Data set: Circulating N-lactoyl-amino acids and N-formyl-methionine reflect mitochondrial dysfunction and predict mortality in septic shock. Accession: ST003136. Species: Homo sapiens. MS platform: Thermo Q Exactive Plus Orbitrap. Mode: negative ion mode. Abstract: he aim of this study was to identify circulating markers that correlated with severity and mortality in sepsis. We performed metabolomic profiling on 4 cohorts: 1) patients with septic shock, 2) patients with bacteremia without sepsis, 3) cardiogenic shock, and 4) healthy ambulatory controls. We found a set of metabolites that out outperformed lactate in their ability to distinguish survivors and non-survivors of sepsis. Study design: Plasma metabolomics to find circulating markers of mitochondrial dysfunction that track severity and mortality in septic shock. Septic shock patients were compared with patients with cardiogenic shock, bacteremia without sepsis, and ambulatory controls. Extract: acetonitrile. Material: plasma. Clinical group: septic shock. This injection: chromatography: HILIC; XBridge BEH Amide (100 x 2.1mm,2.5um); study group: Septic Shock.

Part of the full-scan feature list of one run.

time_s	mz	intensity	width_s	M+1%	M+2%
146	110.036	4.0e5	10	-	-
146	478.295	2.1e5	23	-	-
146	171.139	2.1e5	32	-	-
146	106.041	9.7e4	43	-	-
146	182.008	8.6e4	11	-	-
146	187.109	8.2e4	10	-	-
146	126.031	7.6e4	11	-	-
146	247.130	6.7e4	6	-	-
147	249.063	2.3e5	13	-	-
147	260.064	1.8e5	8	-	-
147	359.085	8.6e4	5	-	-
147	516.184	7.8e4	10	-	-
147	389.168	6.8e4	5	-	-
147	369.178	6.7e4	6	-	-
148	134.895	2.9e5	18	-	-
148	362.149	1.5e5	10	-	-
148	286.034	1.2e5	10	-	-
148	395.143	6.9e4	6	-	-
150	195.049	1.4e5	19	-	-
150	233.045	9.4e4	10	-	-
150	136.892	9.2e4	14	-	-
151	240.034	7.9e5	17	8	-
151	313.134	4.6e5	13	-	-
151	476.279	3.5e5	24	30	-
151	386.194	3.2e5	17	-	-
151	169.123	3.2e5	23	-	-
151	173.046	3.0e5	25	-	-
151	187.024	2.5e5	7	-	-
151	452.279	2.1e5	23	-	-
151	96.970	2.1e5	8	-	-
151	196.044	2.0e5	20	-	-
151	168.042	1.6e5	12	-	-
151	293.034	1.4e5	19	-	-
151	237.034	1.2e5	24	-	-
151	353.073	1.0e5	6	-	-
151	136.017	1.0e5	8	-	-
151	280.953	8.2e4	11	-	-
151	195.030	6.4e4	24	-	-
151	286.987	6.3e4	24	-	-
152	84.009	4.5e5	13	-	-
152	145.051	3.2e5	11	-	-
152	166.039	2.7e5	10	-	-
152	85.066	2.4e5	16	-	-
152	273.044	2.0e5	7	-	-
152	326.172	1.7e5	14	-	-
152	255.160	1.7e5	22	-	-
152	145.087	1.7e5	45	-	-
152	128.072	1.7e5	12	-	-
152	267.045	1.6e5	18	-	-
152	391.065	1.6e5	30	-	-
152	141.019	1.6e5	13	-	-
152	187.098	1.3e5	12	-	-
152	196.098	1.3e5	10	-	-
152	143.083	1.2e5	10	-	-
152	140.010	1.1e5	12	-	-
152	195.139	9.4e4	20	-	-
152	123.045	7.6e4	18	-	-
152	295.166	7.1e4	24	-	-
153	280.029	1.5e6	18	13	-
153	255.631	8.6e5	24	28	-
153	129.056	7.6e5	17	-	-
153	280.131	3.9e5	18	-	-
153	258.044	3.2e5	11	-	-
153	339.018	3.0e5	8	-	-
153	185.046	2.6e5	12	-	-
153	180.030	2.6e5	11	-	-
153	181.051	2.5e5	25	-	-
153	222.023	2.1e5	12	-	-
153	224.079	2.0e5	10	-	-
153	227.038	2.0e5	8	-	-
153	287.612	2.0e5	8	-	-
153	136.007	1.8e5	11	-	-
153	229.037	1.8e5	16	-	-
153	469.227	1.8e5	12	-	-
153	211.061	1.6e5	13	-	-
153	214.094	1.4e5	6	-	-
153	198.992	1.4e5	16	-	-
153	333.065	1.4e5	6	-	-
153	512.269	1.2e5	18	-	-
153	158.994	1.2e5	11	-	-
153	157.014	1.0e5	11	-	-
153	247.045	1.0e5	6	-	-
153	153.019	1.0e5	7	-	-
153	175.985	9.6e4	7	-	-
153	148.077	9.4e4	10	-	-
153	95.981	9.4e4	11	-	-
153	331.050	9.4e4	10	-	-
153	150.020	9.3e4	10	-	-
153	387.112	9.2e4	5	-	-
153	175.007	9.1e4	14	-	-
153	106.059	8.9e4	12	-	-
153	108.022	8.7e4	16	-	-
153	88.041	8.7e4	20	-	-
153	108.046	7.5e4	7	-	-
153	111.045	7.1e4	22	-	-
154	182.028	1.2e6	11	10	-
154	155.002	9.0e5	51	-	-
154	172.958	7.7e5	11	-	-
154	341.124	7.6e5	24	16	-
154	319.140	7.1e5	19	16	-
154	343.140	7.1e5	25	19	-
154	175.098	6.2e5	11	-	-
154	230.013	6.1e5	11	-	-
154	119.017	5.7e5	13	-	-
154	175.025	5.3e5	28	-	-
154	328.162	5.2e5	10	50	-
154	207.060	5.0e5	10	-	-
154	138.986	4.7e5	12	-	-
154	150.002	4.6e5	11	-	-
154	365.049	4.6e5	25	-	-
154	305.161	4.4e5	11	-	-
154	307.104	4.1e5	17	-	-
154	163.018	4.0e5	11	-	-
154	103.015	3.4e5	8	-	-
154	185.013	3.3e5	12	-	-
154	233.057	3.3e5	11	-	-
154	181.018	3.2e5	11	-	-
154	76.970	3.1e5	11	-	-
154	325.130	2.8e5	12	-	-
154	209.046	2.8e5	11	-	-
154	269.140	2.6e5	12	-	-
154	283.167	2.5e5	11	-	-
154	413.182	2.4e5	30	-	-
154	118.051	2.1e5	8	-	-
154	183.103	1.9e5	39	-	-
154	159.066	1.5e5	14	-	-
154	237.063	1.5e5	10	-	-
154	181.087	1.5e5	12	-	-
154	180.067	1.4e5	8	-	-
154	275.023	1.3e5	16	-	-
154	79.957	1.3e5	14	-	-
154	97.030	1.3e5	14	-	-
154	230.029	1.3e5	17	-	-
154	88.004	1.3e5	12	-	-
154	191.075	1.3e5	11	-	-
154	729.842	1.3e5	11	-	-
154	500.060	1.2e5	18	-	-
154	163.040	1.2e5	11	-	-
154	323.114	1.1e5	14	-	-
154	160.077	1.1e5	11	-	-
154	134.061	1.1e5	10	-	-
154	278.041	1.1e5	12	-	-
154	331.140	1.0e5	22	-	-
154	239.129	1.0e5	18	-	-
154	120.046	1.0e5	13	-	-
154	176.984	9.5e4	10	-	-
154	173.958	9.3e4	6	-	-
154	283.119	9.2e4	8	-	-
154	143.071	8.7e4	18	-	-
154	325.093	8.5e4	8	-	-
154	168.067	8.4e4	17	-	-
154	178.018	8.2e4	10	-	-
154	184.098	8.0e4	10	-	-
154	185.082	8.0e4	11	-	-
154	201.077	7.9e4	18	-	-
154	654.174	7.8e4	6	-	-
154	152.035	7.6e4	7	-	-
156	389.092	1.2e6	11	18	-
156	358.087	1.2e6	11	17	-
156	191.002	9.3e5	13	-	-
156	166.051	9.1e5	11	16	-
156	314.097	8.2e5	11	14	-
156	265.108	8.0e5	10	13	-
156	232.976	7.4e5	12	-	-
156	195.066	7.0e5	11	-	-
156	202.109	6.8e5	12	-	-
156	348.103	6.4e5	11	14	-
156	225.077	6.1e5	12	-	-
156	511.219	5.8e5	13	27	-
156	288.620	5.7e5	8	36	-
156	285.207	5.2e5	12	19	-
156	347.114	4.6e5	13	19	20
156	510.107	4.5e5	11	24	-
156	498.064	4.1e5	16	-	-
156	171.066	3.7e5	12	-	-
156	214.109	3.3e5	11	-	-
156	374.082	3.2e5	10	-	-
156	283.192	2.9e5	14	-	-
156	514.208	2.9e5	14	29	-
156	185.118	2.7e5	11	-	-
156	194.028	2.5e5	12	-	-
156	184.000	2.4e5	12	-	-
156	229.081	2.4e5	8	-	-
156	446.292	2.2e5	11	-	-
156	375.148	2.2e5	14	-	-
156	179.029	2.0e5	11	-	-
156	471.243	1.9e5	10	-	-
156	337.039	1.6e5	11	-	-
156	266.013	1.6e5	10	-	-
156	213.077	1.6e5	17	-	-
156	301.003	1.5e5	39	-	-
156	291.019	1.5e5	13	-	-
156	313.039	1.5e5	8	-	-
156	304.113	1.5e5	11	-	-
156	258.098	1.5e5	13	-	-
156	314.144	1.4e5	13	-	-
156	196.994	1.4e5	11	-	-
156	277.039	1.4e5	16	-	-
156	253.108	1.4e5	12	-	-
156	415.198	1.3e5	13	-	-
